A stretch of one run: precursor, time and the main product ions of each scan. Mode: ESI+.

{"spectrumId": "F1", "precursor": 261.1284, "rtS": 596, "mzs": [95.048, 109.066, 111.044, 111.083, 121.099, 123.079, 124.082, 133.102, 135.116, 137.094, 165.092, 173.092, 195.137, 259.113, 261.128], "intensities": [4, 3, 3, 3, 9, 8, 4, 3, 4, 3, 3, 3, 3, 19, 100]}

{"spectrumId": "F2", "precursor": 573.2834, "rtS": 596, "mzs": [123.041, 123.078, 137.056, 181.082, 183.060, 195.097, 197.078, 209.078, 211.091, 237.107, 251.123, 253.104, 255.117, 295.153, 311.144, 313.161, 329.154, 571.454], "intensities": [81, 50, 78, 100, 32, 52, 62, 72, 41, 37, 45, 29, 72, 31, 49, 32, 66, 82]}

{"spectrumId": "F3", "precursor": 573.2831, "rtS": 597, "mzs": [123.041, 123.079, 137.056, 139.072, 181.081, 183.062, 195.099, 197.077, 209.077, 223.092, 237.107, 253.102, 255.117, 267.117, 295.147, 313.160, 329.155, 571.455], "intensities": [100, 48, 45, 27, 75, 34, 44, 65, 30, 27, 40, 29, 56, 27, 38, 34, 80, 79]}

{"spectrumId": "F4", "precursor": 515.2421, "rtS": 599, "mzs": [113.060, 123.041, 123.080, 137.056, 181.083, 183.062, 193.083, 195.096, 197.077, 209.077, 211.091, 223.095, 237.108, 251.123, 255.119, 267.118, 271.113, 513.265], "intensities": [34, 100, 43, 66, 93, 41, 43, 58, 77, 53, 31, 32, 46, 43, 66, 42, 33, 36]}

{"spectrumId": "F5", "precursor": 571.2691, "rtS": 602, "mzs": [123.041, 137.056, 177.088, 181.082, 183.061, 193.080, 195.098, 197.077, 209.076, 223.093, 235.129, 237.107, 255.117, 267.119, 295.150, 311.143, 325.160, 329.157], "intensities": [100, 50, 33, 73, 39, 51, 63, 77, 61, 41, 33, 48, 87, 57, 54, 51, 40, 62]}

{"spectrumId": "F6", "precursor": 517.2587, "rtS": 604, "mzs": [123.041, 123.079, 137.056, 139.073, 177.087, 181.083, 183.060, 193.082, 195.097, 197.077, 209.078, 223.093, 237.109, 255.119, 269.134, 271.112, 515.356, 515.440], "intensities": [63, 63, 47, 27, 26, 72, 29, 23, 30, 32, 31, 29, 41, 65, 31, 22, 25, 100]}

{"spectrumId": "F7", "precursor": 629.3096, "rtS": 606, "mzs": [97.063, 123.041, 123.079, 137.057, 181.082, 183.060, 195.098, 197.077, 209.078, 223.092, 237.108, 253.104, 255.119, 311.143, 313.161, 325.158, 329.155, 341.155], "intensities": [30, 74, 34, 53, 67, 31, 47, 51, 47, 29, 38, 31, 54, 32, 46, 31, 100, 45]}

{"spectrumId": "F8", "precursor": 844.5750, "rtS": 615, "mzs": [115.074, 117.090, 123.040, 123.079, 137.056, 175.132, 181.082, 193.082, 195.097, 197.076, 209.077, 223.094, 237.108, 253.103, 267.117, 443.220, 483.253, 844.576], "intensities": [6, 8, 15, 6, 11, 9, 6, 5, 8, 7, 6, 6, 10, 7, 7, 6, 6, 100]}

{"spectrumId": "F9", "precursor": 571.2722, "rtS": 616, "mzs": [123.041, 137.057, 181.083, 183.061, 193.081, 195.098, 197.078, 209.077, 237.109, 253.102, 253.138, 255.120, 267.116, 295.151, 313.161, 325.160, 329.155, 569.288], "intensities": [100, 57, 60, 33, 34, 67, 60, 62, 54, 35, 33, 57, 38, 58, 37, 58, 82, 40]}

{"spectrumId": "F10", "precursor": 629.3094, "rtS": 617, "mzs": [97.065, 123.041, 137.057, 181.082, 183.062, 195.099, 197.076, 209.077, 237.108, 255.120, 267.120, 309.127, 311.144, 313.162, 323.144, 325.165, 329.156, 341.155], "intensities": [43, 96, 69, 100, 41, 51, 81, 54, 51, 79, 44, 40, 60, 49, 50, 42, 90, 52]}

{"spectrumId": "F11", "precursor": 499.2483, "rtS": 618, "mzs": [109.100, 123.040, 123.080, 124.086, 137.058, 139.074, 179.103, 181.082, 193.082, 195.098, 197.078, 209.077, 223.093, 235.129, 237.107, 255.118, 267.119, 499.253], "intensities": [39, 100, 67, 33, 36, 33, 40, 96, 42, 71, 64, 54, 42, 35, 67, 90, 35, 33]}

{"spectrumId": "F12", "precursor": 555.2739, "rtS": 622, "mzs": [123.041, 123.079, 137.057, 177.088, 181.082, 195.098, 197.077, 209.077, 211.095, 237.109, 251.124, 253.140, 255.121, 295.150, 309.166, 323.145, 552.631, 555.271], "intensities": [100, 56, 54, 31, 100, 79, 56, 49, 31, 70, 39, 39, 38, 45, 46, 46, 86, 36]}

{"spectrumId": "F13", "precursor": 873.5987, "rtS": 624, "mzs": [99.080, 117.090, 123.041, 123.080, 137.057, 175.131, 181.083, 193.081, 197.078, 209.076, 223.093, 233.175, 251.124, 255.118, 295.149, 443.221, 455.221, 873.597], "intensities": [4, 7, 8, 7, 7, 6, 6, 4, 4, 6, 4, 3, 4, 4, 5, 4, 4, 100]}

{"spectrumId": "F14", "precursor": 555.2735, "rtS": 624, "mzs": [123.040, 123.078, 137.056, 179.066, 181.082, 193.081, 195.098, 197.077, 235.129, 237.107, 251.125, 255.117, 295.150, 309.130, 309.163, 329.155, 552.631, 555.276], "intensities": [97, 58, 56, 41, 93, 47, 60, 45, 40, 77, 47, 42, 51, 43, 44, 44, 100, 42]}

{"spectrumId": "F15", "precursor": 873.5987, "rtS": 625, "mzs": [115.074, 117.091, 123.041, 123.079, 175.132, 179.068, 195.097, 197.076, 223.091, 233.174, 251.123, 255.121, 267.124, 295.153, 311.148, 455.224, 499.246, 873.596], "intensities": [3, 6, 8, 3, 5, 3, 3, 5, 3, 4, 3, 6, 4, 3, 4, 3, 3, 100]}

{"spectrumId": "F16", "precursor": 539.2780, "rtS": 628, "mzs": [97.064, 123.041, 123.078, 137.057, 181.082, 193.083, 195.098, 209.078, 221.112, 223.092, 235.126, 251.123, 279.118, 282.278, 283.281, 293.135, 295.151, 537.262], "intensities": [27, 68, 44, 30, 50, 31, 25, 30, 25, 30, 29, 33, 25, 100, 24, 25, 42, 33]}

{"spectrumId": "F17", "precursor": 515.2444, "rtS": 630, "mzs": [97.065, 123.041, 123.080, 137.057, 137.095, 179.104, 181.083, 183.062, 195.099, 197.077, 209.076, 223.091, 237.109, 239.125, 251.123, 255.119, 267.118, 513.266], "intensities": [44, 100, 44, 35, 37, 40, 53, 43, 26, 58, 34, 26, 35, 24, 26, 56, 31, 28]}

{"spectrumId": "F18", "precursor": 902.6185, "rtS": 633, "mzs": [117.090, 123.042, 123.080, 137.057, 175.133, 181.083, 195.099, 197.078, 209.077, 211.093, 223.093, 237.108, 251.124, 255.119, 281.135, 295.151, 443.223, 902.618], "intensities": [12, 8, 7, 5, 6, 6, 4, 5, 6, 5, 5, 5, 4, 5, 4, 5, 4, 100]}

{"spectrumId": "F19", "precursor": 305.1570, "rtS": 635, "mzs": [81.069, 97.064, 109.063, 109.101, 111.082, 115.073, 121.063, 121.099, 123.080, 135.116, 159.114, 163.111, 169.085, 173.094, 247.092, 249.113, 303.139, 305.156], "intensities": [3, 8, 7, 9, 3, 3, 5, 4, 13, 3, 5, 4, 6, 4, 3, 5, 16, 100]}

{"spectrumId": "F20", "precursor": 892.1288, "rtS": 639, "mzs": [115.074, 117.091, 123.041, 123.079, 137.056, 175.131, 186.122, 233.174, 255.117, 389.253, 443.223, 447.294, 505.334, 563.372, 621.420, 679.456, 737.495, 795.542], "intensities": [43, 100, 42, 42, 34, 100, 34, 55, 48, 55, 30, 44, 35, 41, 51, 36, 36, 34]}

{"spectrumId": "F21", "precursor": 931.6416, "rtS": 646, "mzs": [117.090, 123.041, 123.079, 137.057, 157.121, 175.133, 195.098, 233.173, 237.109, 447.291, 459.216, 471.212, 505.336, 563.374, 621.418, 737.498, 795.543, 931.642], "intensities": [7, 5, 4, 2, 3, 7, 2, 3, 2, 3, 3, 2, 3, 3, 4, 3, 3, 100]}

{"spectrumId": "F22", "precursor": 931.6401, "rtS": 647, "mzs": [108.085, 115.075, 117.090, 123.041, 123.079, 157.121, 175.132, 181.083, 186.124, 209.078, 233.174, 447.295, 563.376, 621.421, 679.457, 737.501, 795.544, 931.640], "intensities": [2, 3, 6, 3, 3, 3, 7, 2, 2, 2, 4, 2, 3, 4, 3, 3, 3, 100]}

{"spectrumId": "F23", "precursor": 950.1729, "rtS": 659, "mzs": [99.080, 115.076, 117.091, 157.121, 175.132, 186.123, 233.173, 291.218, 389.251, 447.289, 505.332, 563.377, 621.417, 679.455, 737.502, 795.542, 853.586, 911.625], "intensities": [33, 32, 100, 54, 77, 31, 52, 26, 36, 64, 38, 36, 32, 40, 50, 38, 37, 30]}

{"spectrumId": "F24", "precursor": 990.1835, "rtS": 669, "mzs": [99.081, 115.074, 117.091, 123.041, 123.081, 157.122, 175.132, 209.079, 233.175, 291.220, 447.296, 487.324, 563.374, 621.417, 680.465, 737.498, 853.583, 990.186], "intensities": [2, 5, 6, 2, 2, 3, 5, 2, 2, 2, 3, 2, 3, 4, 2, 2, 2, 100]}

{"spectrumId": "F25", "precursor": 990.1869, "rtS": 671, "mzs": [99.081, 117.090, 137.056, 157.122, 175.131, 186.124, 206.138, 233.173, 447.292, 505.332, 563.373, 621.419, 679.458, 737.503, 795.541, 853.584, 911.635, 990.185], "intensities": [2, 6, 3, 3, 5, 3, 2, 2, 3, 2, 3, 2, 4, 3, 4, 3, 2, 100]}

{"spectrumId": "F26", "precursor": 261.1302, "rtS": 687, "mzs": [119.087, 123.081, 175.112, 259.114, 261.130], "intensities": [3, 16, 4, 15, 100]}

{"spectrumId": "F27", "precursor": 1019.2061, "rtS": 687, "mzs": [99.079, 117.091, 123.041, 175.133, 186.125, 233.175, 244.164, 389.244, 505.332, 621.417, 622.023, 680.455, 737.510, 795.537, 853.587, 1016.184, 1017.702, 1019.206], "intensities": [3, 6, 4, 5, 5, 3, 3, 2, 2, 3, 2, 2, 3, 2, 4, 2, 2, 100]}

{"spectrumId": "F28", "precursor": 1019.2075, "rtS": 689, "mzs": [97.063, 115.076, 117.091, 175.134, 215.143, 233.176, 351.246, 447.297, 505.334, 563.375, 621.416, 679.459, 737.506, 795.546, 853.586, 1015.686, 1015.934, 1019.207], "intensities": [2, 4, 6, 3, 2, 3, 2, 3, 3, 3, 4, 3, 4, 5, 3, 2, 2, 100]}

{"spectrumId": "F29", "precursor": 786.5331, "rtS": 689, "mzs": [117.090, 123.041, 124.087, 125.090, 137.057, 181.085, 195.099, 197.080, 237.112, 255.120, 495.266, 496.268, 551.329, 552.332, 607.389, 608.392, 663.456, 664.453], "intensities": [11, 15, 100, 18, 10, 10, 11, 12, 10, 12, 36, 13, 54, 20, 57, 24, 57, 22]}

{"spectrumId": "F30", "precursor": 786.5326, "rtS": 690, "mzs": [123.080, 124.087, 125.090, 181.083, 209.080, 237.108, 255.120, 439.202, 495.266, 496.271, 551.328, 552.335, 607.390, 608.394, 663.453, 664.455, 784.196, 784.536], "intensities": [12, 100, 9, 8, 7, 7, 8, 7, 33, 12, 43, 17, 44, 21, 35, 18, 8, 6]}

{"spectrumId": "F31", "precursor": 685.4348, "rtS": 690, "mzs": [97.064, 123.042, 123.080, 124.086, 137.058, 139.075, 181.084, 193.084, 195.101, 197.080, 209.078, 211.097, 255.122, 323.145, 329.156, 341.156, 381.189, 685.435], "intensities": [4, 8, 7, 7, 5, 5, 5, 4, 5, 4, 6, 4, 5, 4, 8, 4, 6, 100]}

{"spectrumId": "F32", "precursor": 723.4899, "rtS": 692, "mzs": [439.206, 440.206, 495.267, 496.268, 497.273, 551.329, 552.333, 553.335, 607.392, 608.395, 609.396, 663.453, 664.455, 665.463, 685.435, 686.442, 721.161, 721.498], "intensities": [18, 5, 95, 29, 5, 100, 38, 6, 96, 34, 9, 61, 24, 6, 41, 14, 7, 6]}

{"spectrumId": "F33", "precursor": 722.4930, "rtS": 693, "mzs": [123.042, 123.080, 193.083, 209.077, 211.094, 439.203, 495.266, 496.269, 497.275, 551.331, 552.333, 607.392, 608.394, 663.455, 664.455, 685.434, 686.445, 720.824], "intensities": [10, 15, 8, 8, 9, 19, 82, 26, 7, 100, 38, 82, 38, 50, 31, 29, 9, 18]}

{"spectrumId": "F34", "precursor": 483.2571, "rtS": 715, "mzs": [109.102, 123.042, 123.082, 124.087, 177.090, 179.067, 181.085, 193.084, 195.101, 209.080, 223.097, 235.132, 237.110, 295.148, 309.169, 325.164, 481.257, 483.255], "intensities": [22, 48, 39, 100, 28, 21, 47, 30, 37, 35, 25, 26, 58, 22, 23, 19, 23, 42]}

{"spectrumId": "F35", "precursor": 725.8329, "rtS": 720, "mzs": [123.043, 179.069, 181.084, 183.063, 197.081, 209.080, 237.111, 255.123, 295.155, 329.161, 341.158, 367.175, 369.190, 381.192, 385.185, 685.442, 723.378, 725.833], "intensities": [12, 5, 9, 5, 11, 5, 7, 9, 6, 9, 6, 6, 7, 7, 6, 5, 5, 100]}

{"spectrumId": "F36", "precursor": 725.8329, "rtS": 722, "mzs": [123.042, 137.059, 181.084, 193.085, 195.101, 197.080, 209.078, 255.122, 313.164, 323.148, 329.157, 341.157, 365.195, 369.188, 385.186, 387.202, 685.437, 725.833], "intensities": [10, 7, 9, 7, 9, 7, 13, 12, 6, 7, 10, 6, 6, 8, 6, 6, 5, 100]}

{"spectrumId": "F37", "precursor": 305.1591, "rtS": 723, "mzs": [111.046, 123.085, 191.108, 245.138, 247.096, 249.107, 251.123, 303.110, 303.142, 305.159], "intensities": [2, 4, 2, 3, 4, 3, 2, 3, 16, 100]}

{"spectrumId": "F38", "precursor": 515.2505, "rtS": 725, "mzs": [123.042, 124.088, 137.059, 181.084, 183.065, 193.084, 195.101, 197.080, 209.079, 211.096, 223.095, 237.111, 239.127, 255.121, 267.123, 295.153, 325.163, 513.270], "intensities": [100, 28, 22, 81, 31, 21, 56, 22, 56, 23, 31, 54, 27, 42, 29, 33, 26, 38]}

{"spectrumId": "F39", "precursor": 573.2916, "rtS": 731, "mzs": [123.042, 137.059, 181.086, 183.066, 193.085, 195.100, 197.080, 209.081, 211.098, 223.097, 237.111, 255.123, 267.125, 311.151, 313.164, 329.160, 571.297, 573.289], "intensities": [100, 52, 63, 26, 24, 43, 55, 39, 31, 30, 57, 50, 31, 30, 35, 85, 26, 26]}

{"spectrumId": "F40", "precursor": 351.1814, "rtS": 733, "mzs": [123.042, 123.081, 179.106, 181.084, 193.085, 209.080, 221.116, 223.096, 235.096, 235.131, 237.112, 291.119, 291.161, 293.138, 293.177, 295.153, 349.189, 351.183], "intensities": [18, 21, 15, 30, 22, 20, 16, 29, 35, 16, 23, 20, 23, 51, 18, 14, 100, 60]}

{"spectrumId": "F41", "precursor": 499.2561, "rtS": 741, "mzs": [123.043, 137.060, 177.090, 179.069, 179.106, 181.086, 193.085, 195.103, 197.081, 209.080, 223.097, 235.133, 237.113, 251.127, 255.122, 295.155, 497.270, 499.257], "intensities": [100, 42, 33, 37, 31, 76, 38, 33, 55, 54, 32, 40, 67, 45, 58, 43, 31, 34]}

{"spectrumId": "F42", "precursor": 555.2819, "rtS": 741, "mzs": [123.043, 137.059, 177.091, 181.086, 193.084, 195.101, 197.079, 209.081, 223.096, 235.133, 237.113, 251.129, 255.124, 295.154, 311.149, 313.166, 552.641, 555.282], "intensities": [100, 69, 35, 58, 44, 46, 44, 63, 39, 41, 52, 37, 46, 42, 43, 35, 69, 43]}

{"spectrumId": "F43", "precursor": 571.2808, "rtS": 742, "mzs": [123.043, 137.058, 181.084, 183.064, 193.086, 195.101, 197.081, 209.081, 235.133, 237.110, 253.108, 255.124, 267.123, 295.156, 311.149, 325.165, 329.160, 569.298], "intensities": [100, 35, 76, 34, 30, 58, 46, 77, 30, 51, 35, 31, 30, 36, 32, 30, 60, 37]}

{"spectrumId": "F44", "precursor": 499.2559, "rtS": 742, "mzs": [121.063, 123.043, 137.058, 179.070, 181.084, 195.102, 197.081, 209.081, 223.097, 235.134, 237.112, 255.123, 267.124, 295.154, 311.148, 497.242, 497.274, 499.255], "intensities": [30, 100, 61, 43, 78, 61, 63, 61, 50, 33, 82, 69, 41, 48, 29, 34, 29, 31]}

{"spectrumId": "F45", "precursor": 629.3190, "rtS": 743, "mzs": [123.043, 137.060, 181.086, 195.101, 197.081, 209.081, 223.097, 235.133, 237.113, 251.127, 255.123, 267.125, 295.154, 311.147, 313.166, 323.152, 329.161, 341.162], "intensities": [62, 28, 58, 57, 41, 32, 30, 23, 38, 28, 44, 26, 34, 40, 51, 33, 100, 45]}

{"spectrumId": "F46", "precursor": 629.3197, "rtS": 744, "mzs": [123.043, 137.059, 181.086, 183.064, 193.085, 195.101, 197.081, 209.081, 223.097, 237.113, 255.122, 295.157, 311.152, 313.165, 323.150, 325.165, 329.160, 341.161], "intensities": [88, 54, 72, 31, 32, 53, 66, 57, 34, 57, 71, 33, 27, 46, 34, 38, 100, 34]}

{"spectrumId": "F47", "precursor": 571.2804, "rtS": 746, "mzs": [123.042, 137.060, 181.085, 193.087, 195.103, 197.081, 209.081, 223.097, 237.112, 255.125, 267.123, 283.117, 295.157, 297.131, 313.168, 323.152, 329.160, 569.295], "intensities": [100, 49, 70, 38, 38, 83, 73, 37, 44, 57, 35, 28, 36, 30, 29, 33, 73, 31]}

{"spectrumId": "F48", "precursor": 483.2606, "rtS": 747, "mzs": [121.065, 123.043, 163.076, 179.070, 179.107, 181.085, 193.088, 195.100, 197.080, 209.082, 223.096, 235.132, 237.114, 251.128, 255.125, 295.157, 481.254, 483.258], "intensities": [34, 82, 30, 35, 31, 49, 35, 37, 31, 66, 61, 37, 100, 40, 30, 54, 46, 46]}

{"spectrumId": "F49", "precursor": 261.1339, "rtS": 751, "mzs": [259.119, 261.134], "intensities": [13, 100]}

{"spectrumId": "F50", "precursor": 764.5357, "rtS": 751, "mzs": [123.044, 137.059, 181.086, 193.084, 195.102, 197.081, 209.081, 211.097, 223.098, 253.106, 255.124, 267.125, 295.157, 329.163, 385.190, 387.203, 403.201, 764.534], "intensities": [13, 7, 7, 5, 8, 9, 7, 7, 5, 5, 14, 6, 6, 8, 8, 8, 11, 100]}

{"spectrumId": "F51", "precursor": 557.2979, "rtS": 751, "mzs": [123.044, 137.059, 181.086, 193.086, 195.100, 197.079, 209.080, 221.118, 223.097, 235.133, 237.114, 251.130, 253.108, 255.122, 295.156, 311.152, 313.165, 555.298], "intensities": [100, 65, 69, 31, 41, 42, 73, 36, 53, 50, 47, 32, 40, 76, 48, 39, 45, 33]}

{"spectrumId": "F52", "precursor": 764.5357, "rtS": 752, "mzs": [123.043, 137.059, 181.085, 195.101, 197.081, 209.081, 237.114, 255.125, 269.141, 295.154, 311.151, 325.167, 329.163, 369.196, 385.188, 387.207, 403.202, 764.535], "intensities": [8, 8, 6, 5, 13, 7, 5, 11, 5, 6, 5, 4, 10, 5, 7, 8, 7, 100]}

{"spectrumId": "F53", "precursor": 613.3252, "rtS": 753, "mzs": [123.043, 137.060, 181.087, 193.086, 195.102, 197.081, 209.081, 223.096, 237.115, 251.129, 255.124, 295.156, 309.135, 311.150, 329.161, 341.160, 611.306, 613.330], "intensities": [100, 60, 63, 38, 48, 45, 39, 48, 37, 37, 44, 49, 28, 44, 83, 52, 29, 37]}

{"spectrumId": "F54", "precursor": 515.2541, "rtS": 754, "mzs": [123.044, 137.059, 179.070, 181.087, 183.064, 195.101, 197.080, 209.082, 223.097, 235.133, 237.113, 253.108, 255.124, 269.137, 295.155, 325.168, 385.190, 513.277], "intensities": [100, 38, 27, 55, 26, 22, 33, 55, 23, 23, 50, 28, 37, 19, 31, 27, 19, 22]}

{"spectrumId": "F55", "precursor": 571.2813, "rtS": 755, "mzs": [123.043, 137.059, 179.071, 179.107, 181.086, 195.102, 197.082, 209.082, 237.114, 251.092, 253.108, 255.125, 267.125, 295.156, 311.151, 313.167, 325.167, 329.163], "intensities": [100, 46, 44, 35, 69, 61, 66, 53, 46, 30, 35, 44, 34, 38, 39, 51, 28, 65]}

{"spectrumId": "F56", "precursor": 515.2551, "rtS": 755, "mzs": [123.043, 137.061, 181.087, 183.068, 193.087, 195.103, 197.082, 209.081, 211.097, 223.097, 237.112, 251.129, 253.109, 255.125, 267.125, 295.155, 325.169, 513.275], "intensities": [100, 54, 75, 39, 36, 37, 49, 59, 32, 41, 61, 33, 32, 70, 41, 44, 38, 41]}

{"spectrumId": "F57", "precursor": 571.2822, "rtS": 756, "mzs": [123.044, 137.061, 181.086, 183.064, 193.087, 195.101, 197.082, 209.081, 223.098, 237.115, 253.108, 255.126, 267.124, 295.154, 311.152, 313.167, 325.167, 329.164], "intensities": [100, 55, 81, 29, 40, 37, 55, 78, 32, 56, 29, 50, 44, 30, 34, 37, 36, 82]}

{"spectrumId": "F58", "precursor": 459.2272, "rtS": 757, "mzs": [123.044, 137.059, 138.066, 179.070, 179.106, 181.087, 183.065, 193.086, 195.101, 197.081, 209.084, 237.111, 253.147, 255.125, 267.125, 269.143, 329.164, 457.252], "intensities": [99, 62, 20, 29, 18, 59, 63, 31, 29, 70, 26, 28, 21, 100, 18, 58, 27, 23]}

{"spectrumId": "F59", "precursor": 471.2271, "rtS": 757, "mzs": [121.064, 123.043, 137.060, 179.109, 181.087, 183.064, 193.086, 197.080, 207.103, 209.081, 223.098, 237.116, 255.125, 267.125, 281.139, 283.123, 469.248, 471.229], "intensities": [27, 100, 29, 26, 53, 28, 30, 33, 28, 95, 53, 26, 43, 47, 26, 26, 35, 26]}

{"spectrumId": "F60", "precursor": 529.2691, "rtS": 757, "mzs": [123.044, 137.059, 181.086, 183.065, 195.103, 197.081, 207.104, 209.083, 211.097, 237.112, 251.129, 253.109, 255.123, 267.126, 283.121, 295.155, 527.258, 529.273], "intensities": [100, 43, 44, 26, 31, 58, 24, 98, 26, 48, 25, 26, 40, 52, 29, 24, 25, 36]}

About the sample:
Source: Homo sapiens
Instrument: maXis
Run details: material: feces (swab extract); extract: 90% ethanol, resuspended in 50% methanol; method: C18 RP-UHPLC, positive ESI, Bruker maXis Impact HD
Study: feeding study
